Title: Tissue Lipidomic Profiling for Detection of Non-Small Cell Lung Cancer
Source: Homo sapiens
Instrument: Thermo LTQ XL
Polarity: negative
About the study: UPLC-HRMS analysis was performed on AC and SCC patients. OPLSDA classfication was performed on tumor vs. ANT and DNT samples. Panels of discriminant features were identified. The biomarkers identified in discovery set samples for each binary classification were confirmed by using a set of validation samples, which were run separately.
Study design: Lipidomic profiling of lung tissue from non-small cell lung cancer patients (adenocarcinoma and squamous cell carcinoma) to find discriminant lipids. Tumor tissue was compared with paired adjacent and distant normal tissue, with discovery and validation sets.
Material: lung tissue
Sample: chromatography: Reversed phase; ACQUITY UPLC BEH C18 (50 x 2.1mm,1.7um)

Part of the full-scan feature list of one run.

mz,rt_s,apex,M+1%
349.2410,90,7.9e5,-
874.4690,90,7.5e5,-
609.3393,90,7.4e5,-
390.2674,90,7.3e5,-
325.1835,90,6.9e5,-
546.3190,90,6.9e5,-
481.2979,90,6.8e5,-
580.3611,90,6.7e5,-
844.4968,92,4.5e6,39
842.4816,92,4.3e6,39
818.4814,92,4.0e6,-
636.3875,92,3.0e6,39
616.3612,92,2.6e6,45
112.9839,92,2.5e6,-
670.3714,92,2.4e6,37
860.4920,92,2.3e6,37
858.4751,92,2.0e6,-
124.9977,92,1.9e6,-
604.3614,92,1.8e6,36
840.4654,92,1.7e6,-
588.3663,92,1.7e6,28
672.3867,92,1.6e6,32
586.3505,92,1.6e6,34
710.4017,92,1.5e6,45
686.4018,92,1.5e6,35
658.3721,92,1.4e6,24
678.3982,92,1.4e6,30
841.4843,92,1.3e6,-
666.3749,92,1.3e6,54
622.3725,92,1.2e6,43
642.3768,92,1.2e6,35
590.3454,92,1.2e6,37
450.2982,92,1.2e6,-
730.4287,92,1.2e6,48
726.3970,92,1.2e6,27
265.1473,92,1.2e6,-
870.5137,92,1.1e6,51
728.4131,92,1.1e6,43
660.3868,92,1.1e6,38
817.4821,92,1.0e6,-
